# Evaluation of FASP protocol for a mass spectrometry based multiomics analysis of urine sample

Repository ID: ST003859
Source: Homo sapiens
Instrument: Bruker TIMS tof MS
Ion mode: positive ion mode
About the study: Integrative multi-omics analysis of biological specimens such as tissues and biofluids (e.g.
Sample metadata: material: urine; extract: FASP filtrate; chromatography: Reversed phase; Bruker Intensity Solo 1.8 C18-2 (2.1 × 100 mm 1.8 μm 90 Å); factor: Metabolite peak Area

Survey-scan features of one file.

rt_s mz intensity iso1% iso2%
3 338.338 3.5e3 - -
3 279.226 6.5e3 18 -
3 474.934 5.0e3 - -
3 306.891 3.4e3 - -
3 746.881 2.8e3 - -
3 307.257 8.4e3 23 -
3 777.115 7.0e3 29 -
3 359.215 5.8e3 29 -
3 135.001 5.5e3 - -
3 441.293 5.3e3 - -
3 913.087 5.2e3 41 -
3 349.304 5.1e3 23 -
3 737.158 5.1e3 32 -
3 505.168 4.7e3 23 -
3 845.101 4.5e3 33 -
3 569.447 4.3e3 45 -
3 425.152 3.7e3 - -
3 321.273 3.5e3 - -
3 497.391 3.4e3 - -
3 855.980 3.3e3 - -
3 567.432 3.3e3 37 -
3 981.075 3.2e3 34 -
3 453.156 3.1e3 36 -
3 277.138 3.0e3 - -
3 739.984 2.9e3 - -
3 585.442 2.8e3 - -
3 507.324 2.8e3 35 -
3 678.894 2.5e3 - -
3 447.340 2.4e3 - -
3 792.854 2.3e3 - -
3 1049.061 2.2e3 36 -
3 374.299 2.1e3 - -
3 842.466 2.1e3 - -
3 399.173 1.9e3 - -
3 1009.105 1.9e3 - -
3 433.288 1.8e3 - -
3 1077.093 1.7e3 - -
3 317.169 1.7e3 - -
3 315.189 1.7e3 - -
3 553.453 8.3e3 38 -
3 669.172 8.0e3 26 -
3 709.127 7.0e3 30 -
3 601.186 6.8e3 30 -
3 841.964 5.4e3 16 -
3 463.298 5.2e3 25 -
3 353.262 5.0e3 - -
3 805.145 4.5e3 29 -
3 943.944 3.9e3 59 -
3 389.262 3.3e3 36 -
3 821.986 3.2e3 - -
3 406.948 3.1e3 - -
3 83.021 3.1e3 - -
3 392.310 3.0e3 - -
3 577.453 3.0e3 46 -
3 873.131 2.9e3 35 -
3 304.297 2.8e3 - -
3 319.184 2.7e3 - -
3 250.175 2.7e3 - -
3 345.236 2.5e3 - -
3 277.102 2.4e3 - -
3 542.921 2.3e3 - -
3 257.148 2.2e3 - -
3 876.459 2.2e3 - -
3 394.325 2.1e3 - -
3 247.138 2.1e3 - -
3 333.143 2.0e3 - -
3 277.211 1.9e3 - -
3 349.137 1.8e3 - -
3 317.205 1.8e3 - -
3 309.200 1.7e3 - -
3 807.971 4.4e3 59 -
3 533.199 3.4e3 - -
3 889.973 3.2e3 58 -
3 571.427 3.1e3 44 -
3 610.908 3.1e3 - -
3 923.967 2.9e3 - -
3 361.230 2.5e3 27 -
3 754.000 2.3e3 - -
3 444.860 2.3e3 - -
3 38.963 2.2e3 - -
3 1079.918 2.1e3 - -
3 275.122 2.1e3 - -
3 332.289 2.0e3 - -
3 323.106 1.8e3 - -
3 321.143 1.7e3 - -
3 875.958 5.3e3 - -
3 299.158 4.4e3 - -
3 909.951 4.1e3 22 -
3 381.293 3.2e3 34 -
3 425.132 2.6e3 - -
3 441.147 2.1e3 - -
3 1022.760 2.0e3 70 -
3 1113.911 1.8e3 - -
3 941.119 2.8e3 - -
3 1011.932 2.6e3 - -
3 1045.925 2.4e3 - -
3 910.453 2.1e3 - -
3 376.315 1.9e3 - -
3 773.977 3.8e3 - -
3 977.939 3.0e3 - -
3 787.993 2.9e3 - -
3 1280.741 2.4e3 - -
3 574.158 2.4e3 - -
3 1025.947 2.0e3 - -
4 957.960 2.3e3 - -
4 291.164 2.1e3 - -
4 799.821 1.9e3 - -
4 307.112 9.6e3 - -
4 228.953 7.6e3 - -
4 227.374 5.3e3 - -
4 500.900 3.9e3 - -
4 975.804 5.5e3 27 -
4 703.357 3.7e3 - -
4 275.143 2.8e3 - -
4 365.101 2.5e3 - -
4 446.883 2.2e3 - -
4 378.896 2.0e3 - -
4 232.121 1.7e3 - -
4 737.350 5.2e3 58 -
4 1145.270 3.1e3 29 -
4 420.880 2.4e3 - -
4 991.953 2.1e3 - -
4 1145.771 2.0e3 - -
4 771.343 8.3e3 135 -
4 242.923 5.8e3 - -
4 929.477 4.9e3 - -
4 1043.791 4.9e3 - -
4 624.840 1.9e3 - -
4 780.542 1.9e3 - -
4 873.323 9.8e3 16 -
4 1111.277 3.9e3 20 -
4 1043.123 2.8e3 - -
4 1179.264 2.7e3 24 -
4 216.920 2.4e3 - -
4 1066.118 1.7e3 - -
4 352.893 2.2e3 - -
4 499.899 9.2e3 - -
4 805.336 9.2e3 - -
4 1144.768 7.4e3 - -
4 364.926 6.4e3 10 -
4 952.473 2.9e3 - -
4 930.145 1.9e3 - -
4 833.814 1.8e3 - -
4 1020.125 5.5e3 18 -
4 668.862 6.2e3 - -
4 1065.450 4.4e3 - -
4 772.846 3.6e3 - -
4 1020.460 2.9e3 - -
4 907.149 2.0e3 - -
4 646.824 1.9e3 - -
4 1043.456 1.8e3 - -
4 884.487 1.8e3 - -
4 901.800 1.7e3 - -
4 907.316 8.3e3 15 -
4 860.841 2.2e3 - -
4 1213.256 2.1e3 - -
4 1020.794 2.0e3 - -
4 758.861 1.9e3 - -
5 1088.447 2.4e3 - -
5 975.303 6.5e3 - -
5 1246.747 5.6e3 - -
5 952.139 5.2e3 - -
5 941.810 4.0e3 - -
5 1212.754 4.3e3 31 -
5 1088.113 3.9e3 - -
5 884.152 3.4e3 16 -
5 840.832 3.2e3 - -
5 692.827 2.5e3 - -
5 908.819 2.4e3 - -
5 1201.422 2.1e3 - -
5 1111.109 2.1e3 - -
5 975.470 2.0e3 - -
5 894.835 2.0e3 - -
5 941.309 7.4e3 - -
5 1009.297 5.0e3 - -
5 442.864 4.5e3 - -
5 1077.283 4.4e3 - -
5 636.873 3.8e3 - -
5 952.809 1.8e3 - -
5 997.463 5.0e3 - -
5 1156.099 2.7e3 - -
5 826.847 2.3e3 - -
5 1111.778 3.5e3 - -
5 1133.437 2.9e3 - -
5 261.128 2.6e3 - -
5 1043.290 4.9e3 - -
5 929.811 2.8e3 - -
5 1224.084 2.0e3 - -
5 1133.771 2.0e3 - -
5 1088.780 1.9e3 - -
5 867.807 2.0e3 - -
5 975.135 2.8e3 - -
5 997.798 3.2e3 17 -
5 1111.443 1.8e3 - -
6 1065.785 2.7e3 - -
6 760.813 1.7e3 - -
6 217.102 2.0e3 - -
7 288.918 2.6e3 - -
7 403.241 2.3e3 - -
27 397.290 1.8e3 - -
31 441.316 2.3e3 - -
35 485.342 1.7e3 - -
41 177.005 5.8e3 - -
41 131.000 2.6e3 - -
41 189.045 2.6e3 - -
41 205.021 2.0e3 - -
41 145.033 2.7e3 - -
41 319.001 2.0e3 - -
41 161.028 1.9e3 - -
42 129.019 4.6e3 - -
42 260.958 3.9e3 - -
42 59.049 1.9e3 - -
43 305.021 5.3e3 19 -
43 144.990 5.0e3 - -
43 229.002 2.5e3 - -
43 218.981 2.1e3 - -
43 65.982 2.1e3 - -
43 289.033 2.0e3 - -
43 40.987 1.9e3 - -
44 304.025 6.7e3 - -
44 189.095 6.5e3 - -
44 244.981 5.9e3 19 18
44 185.064 2.7e3 - -
44 203.057 2.5e3 - -
44 234.178 2.5e3 21 -
44 131.035 2.2e3 - -
44 40.969 7.1e3 - -
44 187.079 6.8e3 19 15
44 70.979 6.1e3 - -
44 184.958 5.4e3 13 14
44 55.956 3.0e3 - -
44 263.025 2.9e3 - -
44 84.035 2.9e3 - -
44 362.881 2.8e3 - -
44 99.028 2.7e3 - -
44 262.029 2.7e3 - -
44 358.958 2.7e3 - -
44 88.952 2.7e3 - -
44 250.936 2.6e3 - -
44 87.993 2.6e3 - -
44 274.970 2.4e3 - -
44 81.959 2.1e3 - -
44 190.097 2.1e3 - -
44 130.039 2.1e3 - -
44 301.034 2.0e3 - -
45 261.028 8.6e3 - -
45 244.018 7.9e3 - -
45 216.948 7.9e3 17 15
45 232.925 7.8e3 - -
45 245.015 7.3e3 22 -
45 259.012 6.9e3 28 -
45 556.852 6.0e3 51 46
45 69.982 5.6e3 - -
45 426.895 5.5e3 - -
45 277.005 5.1e3 30 20
45 183.961 4.9e3 - -
45 274.989 4.8e3 27 -
45 303.074 4.3e3 - -
45 243.994 4.1e3 - -
45 276.980 3.8e3 18 18
45 428.894 3.5e3 31 -
45 290.984 3.5e3 17 40
45 427.897 3.1e3 - -
45 140.915 2.9e3 - -
45 39.962 2.8e3 - -
45 374.936 2.8e3 25 -
45 81.018 2.6e3 - -
45 230.887 2.4e3 - -
45 88.989 2.3e3 - -
45 301.058 2.3e3 - -
45 364.915 2.2e3 - -
45 540.875 2.1e3 46 65
45 200.971 2.1e3 - -
45 372.949 1.9e3 26 -
45 274.946 7.9e3 - -
45 572.829 6.5e3 42 37
45 474.827 5.5e3 - -
45 588.806 4.4e3 24 32
45 234.959 3.7e3 - -
45 218.908 3.0e3 - -
45 346.904 3.0e3 24 -
45 170.926 2.7e3 - -
45 348.938 2.3e3 - -
45 686.807 2.1e3 50 58
45 460.884 1.9e3 43 49
45 388.925 1.9e3 30 -
45 670.830 1.8e3 58 65
46 83.021 5.6e3 - -
46 476.861 2.3e3 26 19
46 98.994 1.8e3 - -
46 398.902 1.7e3 - -
46 510.856 2.0e3 - -
47 318.934 4.9e3 33 29
47 396.880 3.3e3 32 24
47 380.900 2.2e3 - -
47 594.822 1.8e3 - -
48 350.887 9.6e3 14 -
48 282.901 6.4e3 - -
48 464.867 3.7e3 32 25
48 548.828 3.3e3 - -
48 403.899 2.8e3 - -
48 516.877 2.6e3 37 31
48 412.857 2.4e3 - -
48 662.806 2.0e3 - -
48 730.794 1.8e3 - -
48 646.830 1.8e3 - -
48 578.845 1.7e3 - -
48 684.800 3.5e3 - -
48 250.947 2.5e3 - -
48 480.843 2.3e3 - -
48 386.920 1.9e3 - -
48 714.817 1.7e3 - -
49 486.858 9.8e3 19 30
49 600.839 4.0e3 27 25
49 204.955 3.9e3 - -
49 532.852 3.8e3 29 35
49 366.861 3.5e3 - -
49 616.814 3.4e3 26 -
49 638.806 3.1e3 - -
49 668.825 2.9e3 24 -
49 752.786 2.8e3 31 40
49 586.794 2.2e3 - -
49 404.896 2.0e3 - -
49 866.766 1.9e3 - -
49 476.901 1.8e3 - -
49 420.893 1.8e3 - -
49 402.897 9.3e3 - -
49 502.834 8.7e3 14 23
49 470.883 7.2e3 22 22
49 356.902 6.6e3 19 17
49 266.924 6.4e3 16 17
49 434.847 6.4e3 - -
49 408.914 6.0e3 25 -
49 554.845 4.7e3 20 -
49 518.808 4.6e3 - -
49 570.820 4.4e3 16 -
49 622.831 4.1e3 23 33
49 538.870 3.9e3 24 -
49 706.793 3.9e3 26 -
49 758.803 2.9e3 40 43
49 774.779 2.8e3 46 50
49 606.856 2.8e3 - -
49 340.928 2.6e3 - -
49 820.771 2.3e3 49 -
49 338.838 2.2e3 - -
49 736.812 2.1e3 51 40
49 742.830 2.0e3 - -
49 674.842 2.0e3 - -
49 888.755 1.9e3 - -
49 308.885 1.8e3 - -
49 842.765 1.7e3 - -
50 236.903 9.4e3 13 25
50 336.840 8.3e3 - -
50 394.870 8.1e3 - -
50 378.896 7.8e3 - -
50 372.877 7.7e3 14 23
50 508.851 6.3e3 - -
50 446.882 5.7e3 - -
50 492.877 4.3e3 - -
50 576.837 4.3e3 - -
50 560.862 3.9e3 - -
50 644.824 3.8e3 16 -
50 524.825 3.8e3 - -
50 203.221 3.5e3 - -
50 430.908 3.4e3 - -
50 690.818 3.4e3 35 -
50 712.811 3.2e3 - -
50 410.843 3.0e3 - -
50 592.811 2.9e3 - -
50 472.813 2.9e3 - -
50 628.849 2.9e3 - -
50 660.798 2.8e3 - -
50 728.784 2.6e3 - -
50 796.770 2.5e3 34 62
50 696.836 2.4e3 - -
50 310.909 2.2e3 - -
50 342.857 2.0e3 - -
50 780.796 2.0e3 - -
50 654.781 1.9e3 - -
50 826.790 1.9e3 41 -
50 598.829 1.9e3 - -
50 252.879 1.8e3 - -
50 462.856 5.8e3 - -
50 388.851 4.1e3 - -
50 478.830 2.8e3 - -
50 206.883 2.3e3 - -
50 530.843 2.1e3 - -
50 666.817 2.0e3 - -
50 582.856 1.7e3 - -
51 190.910 8.1e3 - -
51 276.869 4.5e3 - -
51 106.949 4.5e3 - -
51 362.922 3.6e3 - -
51 326.883 3.2e3 - -
51 514.869 2.6e3 - -
51 498.832 2.2e3 - -
51 650.779 2.2e3 - -
51 560.801 1.9e3 - -
52 124.921 5.7e3 - -
52 174.936 5.3e3 - -
